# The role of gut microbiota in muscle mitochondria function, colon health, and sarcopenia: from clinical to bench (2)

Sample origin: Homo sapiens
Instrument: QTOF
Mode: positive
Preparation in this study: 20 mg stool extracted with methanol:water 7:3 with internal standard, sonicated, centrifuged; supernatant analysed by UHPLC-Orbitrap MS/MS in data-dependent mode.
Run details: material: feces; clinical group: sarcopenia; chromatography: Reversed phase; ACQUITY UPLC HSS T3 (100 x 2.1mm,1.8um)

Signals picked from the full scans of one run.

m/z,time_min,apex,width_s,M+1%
809.441,4.51,8.2e2,3,59
577.365,4.52,4.1e2,2,-
113.060,4.52,3.1e2,11,-
71.953,4.52,2.2e2,3,-
399.140,4.53,1.3e3,3,-
164.070,4.53,1.2e3,3,-
339.189,4.53,1.2e3,3,-
542.337,4.53,6.3e2,4,90
377.146,4.53,4.7e2,2,-
415.114,4.53,4.6e2,2,-
545.639,4.53,4.3e2,2,92
338.967,4.53,3.9e2,8,-
127.075,4.53,3.4e2,5,-
281.136,4.53,3.2e2,17,-
356.191,4.53,3.0e2,3,-
99.044,4.53,3.0e2,3,-
363.178,4.53,2.6e2,4,-
235.096,4.54,1.1e3,3,-
262.981,4.54,5.0e2,10,-
560.650,4.54,3.0e2,2,-
558.664,4.55,8.0e2,3,84
367.219,4.55,7.9e2,2,-
557.012,4.55,6.3e2,3,96
831.454,4.55,5.8e2,3,-
588.014,4.55,4.2e2,6,95
836.964,4.55,3.6e2,3,97
241.143,4.55,3.0e2,5,-
251.126,4.55,5.0e2,15,-
586.362,4.55,4.0e2,4,-
277.138,4.55,3.9e2,10,-
227.126,4.55,3.6e2,15,-
332.206,4.55,3.4e2,5,-
235.132,4.56,5.0e2,19,-
571.687,4.56,4.8e2,4,84
413.120,4.56,4.8e2,3,-
297.168,4.56,3.7e2,11,-
407.179,4.57,7.1e2,2,-
573.338,4.57,7.1e2,6,69
211.133,4.57,6.4e2,11,-
371.157,4.57,6.0e2,3,-
81.070,4.57,5.5e2,17,-
574.991,4.57,3.1e2,4,103
848.512,4.58,1.3e3,7,88
850.989,4.58,1.2e3,4,94
349.175,4.58,5.8e2,4,-
853.469,4.58,4.4e2,3,76
199.132,4.58,3.4e2,4,-
373.173,4.59,1.3e3,5,22
332.995,4.60,6.5e2,4,-
224.092,4.60,6.2e2,4,-
200.056,4.60,5.0e2,2,-
237.185,4.60,4.6e2,2,-
917.029,4.60,3.1e2,5,-
257.010,4.60,9.2e2,4,-
409.026,4.60,6.9e2,2,-
337.132,4.60,6.6e2,2,-
357.116,4.60,6.6e2,2,-
163.007,4.60,5.4e2,2,-
196.997,4.60,4.6e2,2,-
377.169,4.60,4.2e2,2,-
301.155,4.60,3.9e2,2,-
166.087,4.60,3.9e2,2,-
259.984,4.60,3.1e2,2,-
873.001,4.61,8.7e2,7,85
870.525,4.61,8.7e2,8,87
485.058,4.61,7.4e2,2,-
381.158,4.61,5.0e2,2,-
233.048,4.61,4.9e2,3,-
257.059,4.61,4.3e2,2,-
194.081,4.61,3.6e2,2,-
381.187,4.61,2.5e2,5,-
151.096,4.62,9.5e2,4,-
133.086,4.62,3.5e2,4,-
408.274,4.63,5.6e2,3,-
224.186,4.63,5.4e2,3,-
420.228,4.63,5.1e2,4,-
379.245,4.63,5.0e2,5,-
245.115,4.63,4.7e2,3,-
365.193,4.63,4.1e2,9,-
895.015,4.64,4.7e2,7,102
323.258,4.64,7.8e2,2,-
305.247,4.64,7.1e2,2,-
892.537,4.64,5.3e2,7,94
221.115,4.64,4.1e2,18,-
267.158,4.64,4.1e2,12,-
197.153,4.65,3.1e2,10,-
391.184,4.66,8.6e2,3,-
200.129,4.66,7.3e2,3,-
337.161,4.66,4.4e2,14,-
212.092,4.66,4.1e2,2,-
213.149,4.66,3.9e2,10,-
332.206,4.66,3.8e2,4,-
323.184,4.66,3.6e2,17,-
99.044,4.66,3.0e2,2,-
413.120,4.67,7.5e2,2,-
281.174,4.67,3.9e2,11,-
225.148,4.67,3.9e2,9,-
309.168,4.67,3.7e2,11,-
255.159,4.67,3.5e2,17,-
197.117,4.67,3.4e2,10,-
159.992,4.67,3.4e2,3,-
914.551,4.67,3.2e2,4,-
130.159,4.68,3.7e2,7,-
205.060,4.69,1.5e3,3,-
155.047,4.69,8.5e2,2,-
127.015,4.69,6.4e2,2,-
80.974,4.69,4.3e2,2,-
631.281,4.70,3.8e2,3,-
615.314,4.71,1.2e3,5,39
317.152,4.72,6.6e2,6,-
303.134,4.74,7.0e2,5,-
357.143,4.74,3.4e2,2,-
319.165,4.74,1.0e3,3,-
341.147,4.74,5.4e2,3,-
335.159,4.74,2.6e2,2,-
647.339,4.77,8.6e2,5,42
621.326,4.78,4.1e2,6,-
663.335,4.80,1.5e3,2,-
359.131,4.80,1.1e3,3,-
196.097,4.80,1.1e3,3,-
455.158,4.80,7.0e2,3,-
375.189,4.80,5.0e2,3,-
303.170,4.80,4.8e2,2,-
175.028,4.80,2.8e2,5,-
221.115,4.82,3.7e2,8,-
421.197,4.84,5.8e2,2,-
95.086,4.84,3.1e2,5,-
251.163,4.84,5.0e2,6,-
295.152,4.85,3.5e2,11,-
99.044,4.85,3.5e2,11,-
127.075,4.85,2.7e2,4,-
212.128,4.86,5.3e2,4,-
255.159,4.86,4.2e2,9,-
225.148,4.86,3.9e2,7,-
81.070,4.86,3.8e2,9,-
211.169,4.86,3.5e2,5,-
130.159,4.86,3.4e2,5,-
463.286,4.86,3.2e2,2,-
251.125,4.87,3.4e2,4,-
265.142,4.87,3.3e2,4,-
277.140,4.87,2.7e2,4,-
279.158,4.88,3.5e2,6,-
267.157,4.89,4.3e2,5,-
253.142,4.89,4.0e2,11,-
211.132,4.89,3.4e2,4,-
113.060,4.89,3.1e2,6,-
357.178,4.89,1.5e3,3,-
453.142,4.89,1.5e3,2,-
232.094,4.89,6.5e2,2,-
405.177,4.89,4.8e2,2,-
281.175,4.89,3.4e2,3,-
267.195,4.89,3.2e2,7,-
181.123,4.90,4.6e2,35,-
367.209,4.90,3.4e2,5,-
365.194,4.90,3.2e2,6,-
351.191,4.91,1.4e3,3,-
373.173,4.92,7.1e2,2,-
387.189,4.92,6.3e2,3,-
393.147,4.93,3.9e2,2,-
461.145,4.94,7.6e2,3,-
355.164,4.94,2.7e2,2,-
376.054,4.96,8.3e2,4,-
110.060,4.96,7.3e2,5,-
108.045,4.96,6.3e2,5,-
138.055,4.96,5.1e2,3,-
322.099,4.97,8.2e2,3,-
170.027,4.97,6.7e2,5,-
453.142,5.00,1.3e3,3,-
455.140,5.00,4.5e2,2,-
448.341,5.00,4.0e2,4,-
159.991,5.00,3.5e2,3,-
175.028,5.00,2.7e2,3,-
437.147,5.03,1.0e3,2,-
338.124,5.03,8.2e2,3,-
102.969,5.03,3.3e2,8,-
235.131,5.04,6.9e2,21,-
307.153,5.04,3.1e2,5,-
211.169,5.04,4.1e2,7,-
213.149,5.05,5.4e2,43,-
291.157,5.05,2.8e2,5,-
309.167,5.05,2.6e2,3,-
225.148,5.06,7.0e2,8,-
255.159,5.06,3.8e2,31,-
221.115,5.06,3.2e2,10,-
193.122,5.07,4.1e2,11,-
130.159,5.07,3.2e2,10,-
529.889,5.07,2.8e2,6,-
113.060,5.08,4.3e2,18,-
381.187,5.08,4.3e2,7,-
127.075,5.08,3.5e2,9,-
195.138,5.09,8.7e2,20,-
621.326,5.09,6.4e2,6,-
591.249,5.09,5.1e2,12,-
211.133,5.09,4.0e2,19,-
95.085,5.09,4.0e2,8,-
99.044,5.09,3.8e2,7,-
381.310,5.10,1.1e3,3,-
239.163,5.10,4.2e2,8,-
432.347,5.10,3.0e2,2,-
414.335,5.11,5.2e2,3,-
426.274,5.11,3.8e2,2,-
283.190,5.11,3.3e2,2,-
196.097,5.12,7.8e2,3,-
262.981,5.12,6.0e2,36,-
253.142,5.12,5.9e2,25,-
375.189,5.12,4.3e2,2,-
342.227,5.13,5.4e2,64,-
240.988,5.13,4.1e2,15,-
82.998,5.13,3.7e2,23,-
494.291,5.14,2.9e2,2,-
259.939,5.14,2.8e2,7,-
577.203,5.14,1.4e3,3,30
635.164,5.14,7.8e2,2,-
345.050,5.14,6.8e2,3,-
146.071,5.14,4.7e2,3,-
187.064,5.14,4.7e2,58,-
297.168,5.14,3.3e2,18,-
98.070,5.15,1.1e3,3,-
114.064,5.15,8.0e2,4,-
259.097,5.16,8.4e2,4,-
349.198,5.16,7.3e2,55,-
163.042,5.16,5.3e2,3,-
251.125,5.16,3.9e2,29,-
133.031,5.16,3.3e2,2,-
349.175,5.17,9.3e2,4,-
384.082,5.17,6.5e2,3,-
379.246,5.17,3.1e2,8,-
293.136,5.17,3.1e2,3,-
265.141,5.18,6.3e2,25,-
367.209,5.18,5.6e2,54,-
365.193,5.19,6.4e2,44,-
338.968,5.19,6.1e2,28,-
242.175,5.19,3.4e2,2,-
363.177,5.19,3.2e2,19,-
621.327,5.20,5.0e2,4,-
309.167,5.20,3.6e2,23,-
352.332,5.21,3.3e2,2,-
99.044,5.21,2.6e2,7,-
279.122,5.22,8.9e2,3,-
301.104,5.22,6.0e2,2,-
269.136,5.22,3.4e2,11,-
339.178,5.22,3.1e2,14,-
267.157,5.23,5.5e2,30,-
321.168,5.23,4.5e2,15,-
137.060,5.23,3.1e2,3,-
337.162,5.23,3.1e2,29,-
419.138,5.24,7.6e2,3,-
251.163,5.24,6.2e2,31,-
429.152,5.24,5.2e2,3,-
99.980,5.24,4.2e2,81,-
269.174,5.24,3.0e2,13,-
207.092,5.25,6.0e2,3,-
81.070,5.25,5.5e2,72,-
85.065,5.25,3.6e2,8,-
199.133,5.25,3.3e2,3,-
127.076,5.25,3.1e2,13,-
207.138,5.25,3.0e2,6,-
529.889,5.26,3.0e2,19,-
291.196,5.26,2.6e2,2,-
432.347,5.27,5.5e2,3,-
211.169,5.27,4.5e2,22,-
263.029,5.28,1.0e3,3,-
440.166,5.28,7.1e2,2,-
231.004,5.28,6.0e2,2,-
281.174,5.28,5.3e2,24,-
309.206,5.28,8.4e2,55,-
407.136,5.29,1.3e3,4,-
431.134,5.29,5.5e2,3,-
378.247,5.29,3.1e2,4,-
331.043,5.30,7.4e2,2,-
407.030,5.30,5.2e2,2,-
107.967,5.30,4.3e2,45,-
377.125,5.30,4.1e2,4,-
173.055,5.31,1.1e3,3,-
227.059,5.31,9.9e2,3,-
393.089,5.31,8.2e2,2,-
475.092,5.31,7.0e2,2,-
347.182,5.31,5.6e2,58,-
268.086,5.31,4.8e2,2,-
317.104,5.31,4.5e2,2,-
225.079,5.31,4.3e2,2,-
80.948,5.31,4.2e2,5,-
291.157,5.32,3.1e2,7,-
415.072,5.33,6.1e2,2,-
357.178,5.33,5.7e2,2,-
271.025,5.33,1.3e3,4,-
347.011,5.33,5.6e2,3,-
307.152,5.33,2.6e2,3,-
361.072,5.34,6.5e2,2,-
230.049,5.34,5.1e2,2,-
437.058,5.34,5.1e2,2,-
200.165,5.35,8.0e2,13,-
295.152,5.35,4.9e2,36,-
95.086,5.35,4.6e2,36,-
571.323,5.36,1.2e3,3,-
222.147,5.36,5.4e2,13,-
82.998,5.36,4.1e2,17,-
113.060,5.37,2.5e2,5,-
699.297,5.39,5.2e2,2,-
130.159,5.39,4.4e2,31,-
678.319,5.39,3.7e2,2,-
216.196,5.40,6.8e2,3,-
95.049,5.40,2.6e2,8,-
480.313,5.41,4.4e2,2,-
99.044,5.41,2.5e2,3,-
307.189,5.42,8.5e2,36,-
193.121,5.42,3.8e2,6,-
771.258,5.42,3.1e2,2,-
530.368,5.43,4.3e2,6,-
381.187,5.43,2.7e2,5,-
577.335,5.43,2.7e2,3,-
85.065,5.43,2.4e2,4,-
325.199,5.43,5.0e2,53,-
378.247,5.43,3.6e2,5,-
435.213,5.44,8.4e2,3,-
283.118,5.45,2.9e2,2,-
267.196,5.46,8.0e2,39,-
645.290,5.46,6.2e2,2,-
207.159,5.46,3.3e2,7,-
247.169,5.46,2.7e2,5,-
593.331,5.47,2.6e2,2,-
259.940,5.47,2.5e2,6,-
127.075,5.48,2.7e2,3,-
334.294,5.48,4.5e2,4,-
375.107,5.49,3.3e2,3,-
393.147,5.51,2.8e2,2,-
235.098,5.52,7.2e2,3,-
375.136,5.53,3.5e2,3,-
480.313,5.54,8.9e2,3,-
360.237,5.54,6.1e2,71,-
113.060,5.54,3.5e2,7,-
261.102,5.54,2.6e2,3,-
381.261,5.55,7.2e2,3,-
395.289,5.55,6.6e2,4,-
85.065,5.55,2.6e2,2,-
86.097,5.58,2.8e2,3,-
363.177,5.58,2.8e2,3,-
223.087,5.58,1.4e3,3,-
300.157,5.58,8.6e2,3,-
211.133,5.58,6.4e2,5,-
251.125,5.58,5.1e2,6,-
298.140,5.59,1.0e3,4,-
241.105,5.59,5.0e2,3,-
720.350,5.62,9.8e2,5,46
363.250,5.62,8.4e2,3,-
379.247,5.62,4.8e2,9,-
363.154,5.63,4.7e2,2,-
321.168,5.63,4.4e2,28,-
265.141,5.63,3.4e2,17,-
130.024,5.63,7.4e2,4,-
111.000,5.63,6.6e2,3,-
383.204,5.63,3.5e2,27,-
545.307,5.63,3.2e2,11,-
309.168,5.63,3.1e2,8,-
127.075,5.65,3.8e2,7,-
353.231,5.66,4.4e2,3,-
225.148,5.66,3.6e2,12,-
407.137,5.66,3.5e2,7,-
102.969,5.66,3.3e2,15,-
435.213,5.67,1.2e3,3,-
209.154,5.67,8.7e2,34,-
351.214,5.67,7.4e2,4,-
427.266,5.67,4.6e2,6,-
396.325,5.67,4.0e2,3,-
295.151,5.68,2.8e2,8,-
279.122,5.68,2.8e2,5,-
211.169,5.68,2.4e2,5,-
341.193,5.68,3.6e2,17,-
82.998,5.68,3.5e2,29,-
365.267,5.69,3.9e2,2,-
113.060,5.69,3.3e2,6,-
239.164,5.70,6.6e2,11,-
311.222,5.70,2.7e2,4,-
227.164,5.71,7.3e2,23,-
361.285,5.71,5.8e2,3,-
225.185,5.71,4.7e2,13,-
240.987,5.71,4.2e2,26,-
283.190,5.72,4.9e2,44,-
378.248,5.72,3.6e2,8,-
141.090,5.72,3.1e2,5,-
279.157,5.73,7.0e2,21,-
265.179,5.73,1.2e3,24,-
383.327,5.73,5.7e2,3,-
277.143,5.73,3.1e2,2,-
261.101,5.73,3.1e2,8,-
204.099,5.74,1.3e3,3,-
249.146,5.74,6.6e2,45,-
220.094,5.74,4.9e2,2,-
205.106,5.74,4.8e2,3,-
207.159,5.74,3.4e2,22,-
241.179,5.74,3.0e2,6,-
365.171,5.76,1.3e3,3,-
92.050,5.77,6.2e2,2,-
184.043,5.77,5.6e2,4,-
152.071,5.77,4.4e2,3,-
398.341,5.79,1.0e3,5,-
363.250,5.80,8.2e2,5,-
305.172,5.81,8.5e2,63,-
378.248,5.81,3.3e2,6,-
451.208,5.82,4.8e2,6,-
